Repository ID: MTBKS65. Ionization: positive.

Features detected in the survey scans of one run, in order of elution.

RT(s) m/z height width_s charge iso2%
2717 379.047 4.8e3 17 - -
2718 327.271 2.6e4 8 - -
2718 308.000 2.4e4 9 - -
2718 981.472 1.3e4 22 - -
2718 562.328 9.7e3 28 - -
2718 702.265 6.8e3 26 - -
2720 1101.765 1.0e4 26 - -
2720 378.017 9.2e3 110 - -
2722 556.172 1.5e4 15 - -
2722 380.042 1.5e4 9 - -
2722 494.324 1.4e4 9 - -
2722 253.086 6.4e3 32 - -
2722 1140.701 4.3e3 11 - -
2724 382.029 2.8e4 35 - -
2724 117.589 1.4e4 35 - -
2724 612.289 1.1e4 39 - -
2724 1125.726 1.0e4 48 - -
2724 235.186 7.9e3 20 - -
2726 818.914 1.6e4 64 - -
2726 143.118 7.3e3 50 - -
2728 609.236 9.1e3 28 - -
2728 1139.562 7.2e3 11 - -
2730 266.232 2.5e4 18 - -
2731 727.393 5.8e3 9 - -
2733 463.130 2.7e4 22 - -
2735 610.274 2.1e4 18 - -
2735 561.818 1.4e4 44 - -
2735 519.139 8.5e3 18 - -
2737 327.271 2.7e4 27 - -
2737 345.282 1.3e4 38 - -
2737 811.902 1.2e4 18 - -
2739 610.296 1.3e4 18 - -
2740 308.000 3.3e4 38 - -
2740 223.497 1.2e4 36 - -
2740 379.044 1.1e4 22 - -
2740 1218.779 8.5e3 18 - -
2740 1139.695 8.4e3 24 - -
2740 562.328 8.0e3 41 - -
2740 611.263 6.8e3 18 - -
2740 381.026 6.6e3 24 - -
2742 727.379 1.3e4 20 - -
2742 189.020 8.5e3 27 - -
2744 189.018 1.6e4 42 - -
2744 235.165 1.3e4 13 - -
2744 1139.617 7.7e3 11 - -
2746 188.019 2.5e4 53 - -
2746 188.016 2.3e4 53 - -
2746 1125.725 9.5e3 9 - -
2746 810.955 8.4e3 62 - -
2748 235.186 8.9e3 18 - -
2748 562.361 8.1e3 16 - -
2748 1125.761 6.4e3 24 - -
2750 726.440 8.6e3 18 - -
2750 726.297 7.7e3 27 - -
2750 235.188 6.1e3 49 - -
2751 1142.661 1.0e4 27 - -
2751 307.993 5.3e3 13 - -
2753 327.271 2.4e4 13 - -
2753 405.196 1.2e4 65 - -
2755 540.604 1.6e4 38 - -
2755 311.994 1.3e4 15 - -
2755 540.927 8.0e3 59 - -
2755 609.315 5.6e3 24 - -
2757 235.165 1.7e4 16 - -
2757 189.015 1.7e4 47 - -
2757 117.589 1.5e4 25 - -
2759 493.116 1.4e4 34 - -
2759 788.617 1.2e4 36 - -
2759 377.047 1.2e4 18 - -
2759 223.495 1.0e4 46 - -
2759 235.186 9.0e3 24 - -
2759 1102.619 7.6e3 40 - -
2759 189.020 7.2e3 29 - -
2760 309.997 2.0e4 11 - -
2760 1139.616 1.0e4 13 - -
2762 308.000 2.9e4 15 - -
2762 1124.539 8.1e3 11 - -
2762 519.138 7.9e3 16 - -
2762 190.013 6.0e3 9 - -
2764 463.130 1.9e4 22 - -
2766 266.232 2.5e4 36 - -
2766 561.818 1.6e4 20 - -
2768 1119.651 9.7e3 52 - -
2768 304.645 8.2e3 52 - -
2768 1219.780 7.9e3 20 - -
2768 378.017 6.4e3 51 - -
2770 327.271 3.5e4 29 - -
2770 541.615 1.1e4 16 - -
2770 378.049 7.9e3 11 - -
2770 327.264 7.5e3 13 - -
2771 188.019 2.2e4 23 - -
2771 1142.658 8.3e3 12 - -
2771 555.182 5.1e3 14 - -
2773 308.000 2.8e4 11 - -
2773 536.371 2.2e4 12 - -
2773 345.282 1.6e4 14 - -
2775 382.029 3.0e4 58 - -
2775 609.236 1.1e4 36 - -
2776 309.997 2.2e4 11 - -
2776 117.589 2.0e4 12 - -
2776 143.118 7.7e3 11 - -
2776 117.591 7.5e3 20 - -
2778 235.165 1.4e4 11 - -
2778 612.290 9.5e3 31 - -
2778 363.187 7.8e3 18 - -
2778 554.156 7.2e3 30 - -
2780 728.332 5.9e3 16 - -
2782 811.879 5.7e3 16 - -
2784 463.130 1.9e4 60 - -
2784 345.281 1.8e4 16 - -
2785 382.029 3.0e4 18 - -
2785 309.997 2.1e4 9 - -
2785 610.274 1.8e4 52 - -
2785 189.015 1.3e4 20 - -
2785 727.380 1.2e4 21 - -
2785 727.393 9.7e3 61 - -
2785 378.048 7.5e3 14 - -
2785 266.227 6.5e3 18 - -
2787 249.206 1.5e4 80 - -
2787 643.587 1.2e4 14 - -
2787 1106.671 1.0e4 7 - -
2787 189.020 9.6e3 16 - -
2789 327.271 2.9e4 20 - -
2789 389.111 8.5e3 30 - -
2789 343.266 6.2e3 18 - -
2793 379.044 1.3e4 7 - -
2793 788.616 9.9e3 58 - -
2793 729.368 9.9e3 21 - -
2793 811.902 8.1e3 18 - -
2794 981.973 1.6e4 18 - -
2794 376.021 1.0e4 36 - -
2796 379.029 1.5e4 18 - -
2796 611.264 5.6e3 11 - -
2798 818.914 1.2e4 22 - -
2798 381.027 5.6e3 16 - -
2800 308.000 3.2e4 32 - -
2802 345.282 1.6e4 21 - -
2802 1106.671 1.4e4 55 - -
2803 537.149 1.9e4 53 - -
2803 223.501 1.2e4 40 - -
2803 249.206 1.0e4 18 - -
2803 726.299 9.0e3 24 - -
2807 469.353 3.3e4 56 - -
2807 382.029 2.8e4 11 - -
2807 304.646 1.1e4 35 - -
2807 379.045 1.1e4 44 - -
2809 327.271 2.9e4 18 - -
2809 1124.722 2.5e4 48 1 -
2811 189.018 9.1e3 25 - -
2811 1125.757 4.6e3 12 - -
2812 363.181 1.5e4 52 - -
2812 235.165 1.5e4 30 - -
2812 541.615 1.1e4 30 - -
2812 363.186 8.3e3 18 - -
2812 381.040 8.2e3 14 - -
2812 811.877 7.4e3 16 - -
2812 1139.696 6.8e3 18 - -
2814 309.997 2.4e4 43 - -
2814 641.270 1.9e4 58 - -
2816 1119.647 1.3e4 71 - -
2816 480.157 1.2e4 19 - -
2816 1139.616 1.0e4 23 - -
2816 378.049 7.8e3 9 - -
2818 308.000 2.7e4 21 - -
2818 235.165 2.1e4 17 - -
2818 405.449 6.6e3 24 - -
2819 188.019 2.5e4 35 - -
2819 236.186 1.4e4 45 - -
2819 726.444 9.3e3 12 - -
2819 363.189 8.4e3 23 - -
2821 1218.776 1.3e4 36 - -
2821 391.284 9.3e3 16 - -
2823 382.029 3.1e4 29 - -
2823 612.288 9.2e3 12 - -
2824 726.345 3.4e4 31 - -
2824 117.589 1.3e4 24 - -
2824 561.860 1.1e4 28 - -
2824 117.591 7.8e3 65 - -
2826 540.927 9.1e3 26 - -
2828 1219.778 1.3e4 9 - -
2828 304.646 1.0e4 29 - -
2828 554.156 7.0e3 29 - -
2830 188.017 2.5e4 26 - -
2830 223.502 1.2e4 12 - -
2830 257.147 7.8e3 17 - -
2831 117.590 1.2e4 29 - -
2831 628.169 7.5e3 19 - -
2833 703.213 7.9e3 21 - -
2833 223.497 6.5e3 15 - -
2835 541.281 2.7e4 10 - -
2835 1240.755 8.1e3 26 - -
2835 728.330 5.1e3 10 - -
2836 308.000 3.4e4 12 - -
2836 266.232 2.5e4 56 - -
2836 376.021 1.1e4 29 - -
2836 378.018 9.6e3 24 - -
2838 1139.617 8.9e3 19 - -
2840 470.357 1.3e4 105 - -
2840 776.232 1.2e4 31 - -
2840 117.590 1.1e4 27 - -
2840 1121.733 8.3e3 12 - -
2842 327.271 3.3e4 15 - -
2842 188.017 2.4e4 39 - -
2842 818.914 1.9e4 19 - -
2843 381.035 3.3e4 10 - -
2843 118.092 7.5e3 21 - -
2845 380.037 2.4e4 33 - -
2845 235.165 1.7e4 21 - -
2845 368.425 1.0e4 31 - -
2845 235.185 9.1e3 33 - -
2845 311.994 8.3e3 41 - -
2847 308.000 3.1e4 31 - -
2847 345.282 2.3e4 12 - -
2847 363.187 9.2e3 36 - -
2847 559.362 7.1e3 10 - -
2847 554.186 5.4e3 14 - -
2848 309.997 2.8e4 29 - -
2848 610.274 1.7e4 16 - -
2850 611.168 1.0e4 9 - -
2852 117.589 1.7e4 41 - -
2852 189.015 1.6e4 75 - -
2852 562.354 7.1e3 14 - -
2854 469.353 3.1e4 117 - -
2854 810.454 1.0e4 111 2 -
2854 378.019 7.1e3 14 - -
2855 327.271 3.1e4 29 - -
2855 188.019 2.6e4 38 - -
2855 982.473 1.6e4 16 - -
2855 703.213 9.0e3 10 - -
2857 556.173 2.3e4 68 - -
2857 643.587 1.0e4 60 - -
2857 811.901 9.4e3 32 - -
2859 304.646 1.1e4 17 - -
2860 380.028 3.4e4 19 - -
2860 480.157 1.1e4 45 - -
2860 1104.704 1.1e4 31 - -
2860 307.993 5.5e3 17 - -
2862 188.019 2.4e4 22 - -
2862 611.264 7.6e3 17 - -
2864 377.046 1.2e4 26 - -
2866 788.616 1.2e4 34 - -
2866 541.615 9.7e3 10 - -
2867 541.281 2.3e4 47 - -
2867 272.258 1.5e4 22 - -
2867 634.452 1.4e4 12 - -
2867 223.507 1.4e4 22 - -
2867 1060.681 7.5e3 15 - -
2867 1126.624 7.3e3 7 - -
2869 382.029 3.4e4 31 - -
2869 235.165 2.2e4 22 - -
2869 266.232 2.0e4 15 - -
2869 345.282 1.9e4 19 - -
2869 236.186 1.4e4 12 - -
2869 405.460 7.6e3 17 - -
2871 376.021 1.1e4 44 - -
2871 363.673 8.6e3 42 - -
2872 377.032 1.8e4 162 - -
2872 628.171 9.1e3 31 - -
2872 554.186 6.6e3 17 - -
2874 189.015 1.7e4 52 - -
2874 610.272 1.3e4 12 - -
2874 223.502 1.0e4 37 - -
2874 118.091 5.7e3 19 - -
2876 309.997 2.2e4 12 - -
2877 728.331 8.2e3 59 - -
2879 382.029 3.0e4 13 - -
2879 1240.757 1.4e4 20 - -
2879 540.928 9.7e3 49 - -
2879 381.026 7.6e3 51 - -
2879 540.621 5.9e3 8 - -
2881 726.301 1.3e4 13 - -
2881 643.587 1.3e4 20 - -
2882 235.165 3.4e4 18 - -
2882 188.019 2.4e4 20 - -
2882 353.268 2.1e4 10 - -
2882 1127.689 1.2e4 24 - -
2882 729.368 9.9e3 8 - -
2882 304.646 8.9e3 7 - -
2884 1118.765 6.9e3 23 - -
2886 1140.581 1.5e4 17 - -
2886 405.209 6.9e3 18 - -
2887 537.149 1.9e4 44 - -
2887 345.282 1.8e4 17 - -
2887 189.018 1.2e4 30 - -
2887 562.362 6.4e3 15 - -
2889 309.997 2.6e4 15 - -
2889 810.454 1.1e4 55 - -
2889 519.139 1.0e4 49 - -
2889 726.410 8.4e3 22 - -
2889 266.227 6.0e3 10 - -
2891 188.019 2.5e4 30 - -
2891 189.018 1.8e4 64 - -
2891 818.913 1.6e4 25 - -
2891 710.447 1.2e4 8 - -
2891 1101.766 9.5e3 68 - -
2891 223.504 8.9e3 22 - -
2891 642.210 6.9e3 17 - -
2892 304.645 9.8e3 33 - -
2892 554.155 7.2e3 15 - -
2894 561.818 1.8e4 138 - -
2894 249.206 1.3e4 60 - -
2894 611.275 7.9e3 13 - -
2894 811.875 7.5e3 15 - -
2896 788.617 1.0e4 12 - -
2897 555.174 2.6e4 217 - -
2897 188.020 2.5e4 13 - -
2897 379.028 1.1e4 8 - -
2897 540.604 8.2e3 20 - -
2899 308.000 3.2e4 28 - -
2899 309.997 2.4e4 10 - -
2899 376.021 1.3e4 21 - -
2899 117.591 7.5e3 18 - -
2901 982.477 1.3e4 12 - -
2901 1140.576 1.3e4 55 - -
2901 311.994 1.2e4 48 - -
2901 1124.537 9.8e3 12 - -
2901 540.624 7.2e3 16 - -
2904 551.853 1.5e4 28 - -
2904 628.209 6.9e3 10 - -
2905 363.181 2.3e4 92 - -
2905 1495.811 2.1e4 345 - -
2905 545.942 1.0e4 15 - -
2905 430.371 7.2e3 10 - -
2907 537.149 1.6e4 71 - -
2907 811.877 7.3e3 13 - -
2909 812.420 8.4e3 20 - -
2910 327.271 3.1e4 20 - -
2910 117.591 1.0e4 16 - -
2910 612.289 9.4e3 11 - -
2912 223.508 1.2e4 12 - -
2914 309.997 2.7e4 22 - -
2914 378.018 1.7e4 40 - -
2914 235.185 1.4e4 43 - -
2915 981.473 2.4e4 27 2 -
2915 266.232 2.0e4 48 - -
2915 237.187 7.9e3 22 - -
2915 405.208 7.8e3 22 - -
2917 117.590 1.6e4 76 - -
2917 628.171 1.2e4 55 - -
2917 1139.571 1.2e4 12 - -
2917 405.447 1.2e4 22 - -
2917 1127.688 9.7e3 12 - -
2917 379.045 8.9e3 42 - -
2917 1125.723 8.8e3 20 - -
2919 235.165 2.7e4 25 - -
2919 189.015 1.8e4 23 - -
2919 189.020 9.6e3 12 - -
2919 376.051 6.8e3 12 - -
2921 1104.704 8.1e3 12 - -
2921 1140.700 6.0e3 8 - -
2922 382.029 3.2e4 47 - -
2922 819.417 7.3e3 14 - -
2924 189.017 1.6e4 30 - -
2926 345.282 2.0e4 38 - -
2927 188.021 1.3e4 43 - -
2927 924.270 9.9e3 17 - -
2927 702.265 6.9e3 12 - -
2927 728.351 5.7e3 15 - -
2929 610.274 1.6e4 12 - -
2929 1139.616 9.9e3 22 - -
2929 540.594 9.3e3 28 - -
2929 742.354 8.5e3 32 - -
2930 188.019 2.7e4 43 - -
2930 363.188 8.7e3 27 - -
2932 327.271 3.6e4 17 - -
2932 309.997 2.7e4 33 - -
2932 380.037 2.4e4 32 - -
2932 189.015 1.5e4 17 - -
2932 1119.652 1.1e4 20 - -
2932 545.944 1.0e4 20 - -
2936 382.029 3.4e4 12 - -
2936 304.646 9.4e3 51 - -
2936 363.188 9.1e3 18 - -
2936 405.200 7.1e3 20 - -
2937 266.232 1.9e4 33 - -
2937 117.589 1.6e4 20 - -
2937 189.019 1.6e4 12 - -
2937 391.284 9.1e3 12 - -
2939 811.402 3.2e4 10 - -
2939 666.602 5.2e3 23 - -
2941 609.237 1.2e4 59 - -
2942 327.271 3.0e4 13 - -
2942 729.369 1.4e4 20 - -
2942 1067.645 1.0e4 27 - -
2942 1101.769 6.9e3 26 - -
2944 611.262 9.1e3 15 - -
2944 376.052 7.2e3 23 - -
2945 363.683 9.9e3 54 - -
2947 189.018 1.9e4 23 - -
2947 376.022 1.5e4 30 - -
2947 1124.537 1.2e4 21 - -
2947 405.209 8.4e3 8 - -
2949 382.029 2.8e4 7 - -
2949 788.617 1.1e4 10 - -
2949 327.264 5.3e3 21 - -
2950 810.843 6.9e3 21 - -
2952 1240.757 1.5e4 31 - -
2952 1161.738 6.6e3 7 - -
2952 1124.795 5.6e3 20 - -
2954 703.213 1.3e4 69 - -
